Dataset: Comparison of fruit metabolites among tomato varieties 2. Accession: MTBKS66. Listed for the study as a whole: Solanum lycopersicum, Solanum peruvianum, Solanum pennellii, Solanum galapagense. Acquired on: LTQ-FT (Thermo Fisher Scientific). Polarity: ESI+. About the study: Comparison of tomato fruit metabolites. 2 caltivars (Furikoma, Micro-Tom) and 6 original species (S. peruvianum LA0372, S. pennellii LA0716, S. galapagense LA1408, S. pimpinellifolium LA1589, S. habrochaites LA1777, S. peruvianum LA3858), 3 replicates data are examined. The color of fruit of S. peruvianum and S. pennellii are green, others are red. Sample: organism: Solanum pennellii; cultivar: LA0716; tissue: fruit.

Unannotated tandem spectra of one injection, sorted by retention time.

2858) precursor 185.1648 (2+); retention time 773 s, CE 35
{176.5014, 1.00}
{149.1940, 0.11}
{167.6922, 0.10}
{203.3296, 0.09}
{121.1441, 0.08}

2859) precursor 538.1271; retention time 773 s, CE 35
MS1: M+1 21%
{334.0409, 1.00}
{409.0736, 0.59}
{306.1134, 0.12}
{520.1390, 0.11}
{231.1340, 0.06}
{317.0668, 0.05}

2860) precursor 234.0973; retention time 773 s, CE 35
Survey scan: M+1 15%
{198.1087, 1.00}
{86.0994, 0.67}
{188.1259, 0.30}
{216.1167, 0.14}

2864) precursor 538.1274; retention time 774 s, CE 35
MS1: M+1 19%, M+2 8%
{334.0593, 1.00}
{409.0208, 0.67}
{306.1416, 0.14}
{520.1591, 0.10}
{231.1015, 0.07}
{317.2131, 0.05}

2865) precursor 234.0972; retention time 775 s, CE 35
{198.0604, 1.00}
{86.0933, 0.62}
{188.1590, 0.31}
{215.9637, 0.13}

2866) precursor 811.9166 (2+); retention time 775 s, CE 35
{737.4572, 1.00}
{680.9504, 0.44}
{736.6581, 0.34}
{680.1625, 0.21}
{788.8442, 0.17}
{1166.4858, 0.15}
{1165.5052, 0.11}
{723.3554, 0.11}
{667.0097, 0.09}
{794.2454, 0.09}

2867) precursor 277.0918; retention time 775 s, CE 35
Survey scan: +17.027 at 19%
{115.1258, 1.00}
{235.1972, 0.88}
{248.9691, 0.46}
{259.2064, 0.40}
{260.1683, 0.34}
{187.0244, 0.32}
{230.9825, 0.29}
{205.0407, 0.23}
{177.1384, 0.22}
{271.0442, 0.17}

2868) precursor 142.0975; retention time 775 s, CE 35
{97.9945, 1.00}
{84.1144, 0.16}
{124.0532, 0.14}
{114.0362, 0.14}

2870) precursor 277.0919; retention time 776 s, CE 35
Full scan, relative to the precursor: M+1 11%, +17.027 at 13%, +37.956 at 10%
{115.0999, 1.00}
{259.1939, 0.39}
{235.1387, 0.38}
{249.0548, 0.37}
{260.1448, 0.30}
{187.0456, 0.14}
{231.0026, 0.08}
{241.0130, 0.08}
{205.0697, 0.05}
{250.1149, 0.05}

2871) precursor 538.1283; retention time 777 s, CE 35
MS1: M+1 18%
{333.9901, 1.00}
{409.0007, 0.62}
{306.1335, 0.13}
{520.1257, 0.10}
{231.1809, 0.08}
{317.1673, 0.05}

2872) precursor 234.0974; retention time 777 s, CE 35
{198.1090, 1.00}
{188.1485, 0.34}
{216.0621, 0.14}

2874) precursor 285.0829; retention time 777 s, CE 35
{153.0629, 1.00}

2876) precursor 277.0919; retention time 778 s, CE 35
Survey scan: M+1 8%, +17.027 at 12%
{115.1304, 1.00}
{259.1205, 0.73}
{260.1423, 0.70}
{249.0326, 0.45}
{235.0886, 0.40}
{205.2043, 0.26}
{232.0834, 0.17}
{206.1975, 0.16}
{231.0795, 0.10}
{233.0223, 0.10}

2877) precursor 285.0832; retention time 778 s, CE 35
{153.0939, 1.00}

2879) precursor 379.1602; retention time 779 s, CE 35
{310.9709, 1.00}
{309.9845, 0.31}

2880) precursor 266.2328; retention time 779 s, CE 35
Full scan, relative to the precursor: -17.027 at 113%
{238.0433, 1.00}
{202.1144, 0.62}
{248.1113, 0.34}
{249.0930, 0.30}
{257.0597, 0.24}
{243.1209, 0.16}
{230.1606, 0.14}
{257.7402, 0.12}
{259.8911, 0.09}
{250.8658, 0.09}

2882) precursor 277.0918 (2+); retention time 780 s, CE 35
{259.1784, 1.00}
{249.1001, 0.54}
{260.2217, 0.45}
{232.0908, 0.35}
{205.1945, 0.32}
{115.1061, 0.31}
{235.3021, 0.27}
{188.1813, 0.22}
{267.6738, 0.22}
{439.2887, 0.20}

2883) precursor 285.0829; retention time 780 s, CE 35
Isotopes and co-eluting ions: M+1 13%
{153.0550, 1.00}

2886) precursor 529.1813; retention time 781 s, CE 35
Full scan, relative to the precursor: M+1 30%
{337.1414, 1.00}
{511.1741, 0.33}
{512.1530, 0.32}
{320.2372, 0.25}
{483.2557, 0.14}
{319.2063, 0.11}
{295.1823, 0.07}
{252.2101, 0.04}

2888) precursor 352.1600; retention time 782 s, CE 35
{342.8777, 1.00}
{190.2066, 0.88}
{343.8141, 0.52}
{333.9117, 0.33}
{306.1087, 0.21}
{329.7912, 0.14}
{338.0442, 0.14}
{144.1033, 0.12}
{148.1946, 0.10}
{335.2808, 0.09}

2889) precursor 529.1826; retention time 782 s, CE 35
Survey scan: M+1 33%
{337.1216, 1.00}
{511.1772, 0.34}
{512.1398, 0.33}
{320.1274, 0.28}
{483.2186, 0.14}
{319.1700, 0.10}
{295.1698, 0.05}

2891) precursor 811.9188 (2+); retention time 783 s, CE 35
{737.4635, 1.00}
{680.8307, 0.33}
{736.6573, 0.33}
{680.1910, 0.22}
{788.7858, 0.18}
{723.1575, 0.16}
{1166.4966, 0.16}
{794.1475, 0.12}
{666.7140, 0.12}
{1165.4688, 0.11}

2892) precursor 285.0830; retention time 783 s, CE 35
{153.1109, 1.00}

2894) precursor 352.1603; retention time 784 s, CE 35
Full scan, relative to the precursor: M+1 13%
{190.1252, 1.00}
{343.1008, 0.39}
{334.1511, 0.21}
{144.0813, 0.11}
{260.2490, 0.09}
{343.8197, 0.07}
{306.1691, 0.06}
{307.8946, 0.05}
{295.9895, 0.05}
{344.8388, 0.05}

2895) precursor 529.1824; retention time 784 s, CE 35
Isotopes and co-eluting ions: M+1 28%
{337.1581, 1.00}
{511.2017, 0.31}
{320.1287, 0.29}
{512.2164, 0.29}
{483.2610, 0.15}
{319.1482, 0.10}
{295.1868, 0.08}

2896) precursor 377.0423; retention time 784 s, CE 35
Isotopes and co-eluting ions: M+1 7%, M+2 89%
{309.0491, 1.00}
{307.9635, 0.31}

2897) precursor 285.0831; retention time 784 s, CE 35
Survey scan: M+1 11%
{153.0575, 1.00}

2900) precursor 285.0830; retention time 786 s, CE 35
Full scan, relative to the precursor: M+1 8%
{153.0569, 1.00}

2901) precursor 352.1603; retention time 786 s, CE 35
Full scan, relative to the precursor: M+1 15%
{342.9435, 1.00}
{190.2144, 0.68}
{334.0735, 0.49}
{339.7492, 0.22}
{343.8530, 0.17}
{316.2855, 0.15}
{306.2498, 0.15}
{329.7611, 0.11}
{335.1395, 0.11}
{220.1422, 0.09}

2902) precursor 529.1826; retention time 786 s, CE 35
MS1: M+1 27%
{337.1801, 1.00}
{511.1797, 0.32}
{512.1502, 0.27}
{320.1393, 0.23}
{483.2684, 0.16}
{319.1313, 0.11}
{295.1980, 0.06}
